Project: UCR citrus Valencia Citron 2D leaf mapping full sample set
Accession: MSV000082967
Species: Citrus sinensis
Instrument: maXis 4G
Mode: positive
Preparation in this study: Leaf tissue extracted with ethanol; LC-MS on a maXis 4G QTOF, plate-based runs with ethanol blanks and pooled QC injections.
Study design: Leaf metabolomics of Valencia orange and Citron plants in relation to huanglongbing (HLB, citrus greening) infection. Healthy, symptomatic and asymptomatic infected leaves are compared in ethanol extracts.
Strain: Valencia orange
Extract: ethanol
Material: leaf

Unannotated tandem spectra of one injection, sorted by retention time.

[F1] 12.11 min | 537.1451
225.039   5, 227.035   9, 262.845   7, 286.034   10, 343.015   11, 344.005   6, 366.889   6, 374.075   7, 389.900   6, 432.087   6, 441.276   6, 485.812   7, 499.065   7, 537.145   100

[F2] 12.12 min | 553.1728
145.066   2, 190.020   3, 216.000   4, 270.288   2, 298.319   3, 306.930   3, 307.827   3, 372.964   2, 412.944   3, 422.671   3, 550.628   12, 550.692   4, 551.634   3, 553.174   100

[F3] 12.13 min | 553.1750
203.947   8, 215.991   8, 239.148   5, 283.259   5, 298.316   10, 312.301   5, 316.326   7, 476.678   5, 516.073   5, 530.119   6, 537.491   7, 550.628   27, 551.633   21, 553.169   100

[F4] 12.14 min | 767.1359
105.067   12, 149.047   12, 223.064   16, 229.032   8, 284.816   10, 288.057   8, 295.940   11, 407.279   12, 421.003   11, 490.032   9, 506.083   9, 507.465   9, 765.633   8, 767.133   100

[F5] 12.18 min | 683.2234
101.101   11, 175.060   11, 216.000   7, 301.981   7, 304.158   7, 318.822   6, 429.286   9, 549.320   6, 551.313   6, 679.061   7, 680.464   6, 681.286   6, 681.554   6, 683.224   100

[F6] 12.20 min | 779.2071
75.041   9, 148.996   8, 285.011   10, 295.892   8, 360.027   8, 361.026   11, 371.100   13, 373.095   10, 441.296   11, 447.112   14, 587.563   10, 690.953   10, 777.488   9, 779.204   100

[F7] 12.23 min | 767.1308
141.046   8, 194.992   7, 215.993   6, 217.954   6, 343.126   5, 356.072   6, 368.969   7, 555.046   10, 695.006   6, 740.643   7, 765.048   7, 765.278   7, 765.503   7, 767.137   100

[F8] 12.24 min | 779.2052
225.038   20, 266.996   12, 298.084   12, 299.060   14, 356.070   18, 357.068   14, 359.023   16, 363.800   9, 371.110   11, 372.101   9, 373.100   14, 374.092   16, 447.109   12, 779.205   100

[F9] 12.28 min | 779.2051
266.996   8, 281.046   9, 285.005   6, 299.062   17, 356.064   6, 357.061   6, 371.101   20, 372.103   18, 374.104   7, 430.088   6, 445.113   14, 446.119   7, 447.119   8, 779.211   100

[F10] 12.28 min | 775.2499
223.060   29, 225.044   26, 266.997   16, 282.054   17, 285.006   18, 297.082   23, 299.064   28, 355.068   88, 371.100   100, 371.144   16, 372.097   44, 429.076   18, 445.113   27, 446.119   20

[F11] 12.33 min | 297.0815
133.978   88, 180.949   58, 207.029   49, 209.003   47, 228.893   44, 230.001   47, 236.122   30, 248.974   56, 266.993   63, 267.999   37, 281.045   35, 283.029   100, 284.036   53

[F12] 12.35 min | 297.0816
184.882   15, 225.040   45, 226.043   14, 229.006   20, 236.051   15, 253.899   21, 265.024   12, 266.019   13, 266.991   51, 281.047   15, 283.026   100, 284.025   39, 295.242   18

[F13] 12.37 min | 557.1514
194.029   8, 196.064   8, 207.023   8, 227.070   6, 267.998   9, 270.280   11, 283.264   8, 298.311   19, 300.062   8, 301.055   6, 373.098   10, 554.457   7, 554.554   22, 557.152   100

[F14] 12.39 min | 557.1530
223.062   8, 224.068   4, 225.043   4, 227.039   5, 229.015   4, 268.994   4, 283.268   3, 301.064   4, 356.077   3, 361.029   4, 372.108   3, 554.551   7, 555.546   6, 557.151   100

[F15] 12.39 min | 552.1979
223.062   63, 224.062   21, 225.043   100, 281.051   23, 285.010   28, 286.009   22, 297.083   28, 299.058   54, 300.063   38, 355.067   54, 371.099   79, 372.102   66, 373.100   24, 550.624   16

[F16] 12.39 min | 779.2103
285.010   14, 299.060   12, 300.062   8, 301.057   13, 355.064   14, 356.071   13, 357.064   16, 371.101   24, 372.101   15, 373.097   10, 374.110   9, 431.090   11, 446.121   10, 779.211   100

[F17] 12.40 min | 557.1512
227.041   6, 241.093   6, 281.051   5, 298.310   11, 300.063   6, 311.298   7, 343.137   5, 355.068   6, 357.062   6, 361.040   6, 373.090   8, 554.547   19, 555.556   14, 557.147   100

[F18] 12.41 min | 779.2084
223.062   7, 282.049   6, 285.012   7, 299.062   10, 300.060   7, 301.057   6, 355.074   11, 357.066   11, 359.023   9, 371.101   22, 372.093   8, 373.104   10, 374.089   6, 779.208   100

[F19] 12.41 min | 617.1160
223.065   6, 226.046   7, 227.040   6, 266.020   3, 297.078   5, 299.062   9, 300.065   4, 301.048   4, 301.083   4, 302.054   4, 355.069   4, 357.059   5, 358.069   4, 617.118   100

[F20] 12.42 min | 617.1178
223.061   5, 224.061   2, 225.044   4, 226.044   2, 227.039   3, 297.082   2, 298.084   4, 299.076   7, 300.060   4, 301.060   6, 355.067   2, 356.070   4, 357.072   4, 617.119   100

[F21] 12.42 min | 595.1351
207.031   16, 223.063   18, 225.042   47, 226.043   13, 281.051   26, 283.032   26, 285.010   25, 297.081   36, 298.083   13, 299.061   100, 300.062   44, 355.069   55, 356.074   14, 371.096   16

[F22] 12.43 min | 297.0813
90.978   25, 155.918   19, 207.030   11, 215.078   18, 223.026   22, 265.019   13, 266.999   21, 268.002   13, 281.041   26, 282.999   21, 283.030   100, 285.021   18, 297.082   11

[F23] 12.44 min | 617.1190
223.062   4, 224.063   3, 225.044   4, 226.041   3, 283.033   3, 297.081   5, 298.087   3, 299.059   4, 301.060   7, 302.057   2, 356.069   3, 357.070   6, 373.096   3, 617.118   100

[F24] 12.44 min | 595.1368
223.061   41, 224.063   18, 225.042   45, 267.003   21, 281.051   45, 283.029   24, 285.008   37, 297.081   72, 299.060   100, 300.058   63, 301.058   27, 355.070   40, 356.072   28, 373.091   16

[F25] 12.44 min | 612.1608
207.030   23, 223.060   52, 225.043   54, 226.047   22, 281.049   25, 283.032   11, 285.011   12, 297.082   56, 298.082   21, 299.059   100, 300.056   20, 355.072   65, 356.071   26, 371.096   12

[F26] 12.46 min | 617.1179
223.060   8, 225.055   15, 226.041   6, 227.038   10, 297.082   11, 299.063   14, 300.057   7, 301.059   6, 302.059   4, 355.065   9, 356.070   4, 357.066   10, 358.068   7, 617.117   100

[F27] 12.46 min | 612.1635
223.062   49, 225.042   100, 226.041   21, 227.020   15, 281.050   35, 285.014   16, 297.081   48, 298.076   19, 299.062   75, 300.062   19, 355.072   41, 356.071   17, 371.100   16, 374.087   14

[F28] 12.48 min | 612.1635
207.031   24, 223.061   91, 225.043   48, 281.049   22, 297.077   78, 298.082   57, 299.062   85, 300.063   39, 301.062   20, 355.066   100, 356.070   33, 357.068   31, 371.099   38, 373.076   29

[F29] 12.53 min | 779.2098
153.021   12, 177.119   11, 223.064   12, 224.061   21, 285.008   27, 286.006   14, 297.085   11, 300.075   11, 373.085   18, 446.127   18, 521.155   13, 604.620   13, 653.469   17, 779.215   100

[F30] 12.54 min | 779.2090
149.049   22, 227.041   18, 229.160   24, 297.085   17, 299.063   40, 301.055   23, 322.889   13, 342.048   13, 355.066   25, 361.029   13, 372.095   16, 533.282   19, 777.531   19, 779.208   100
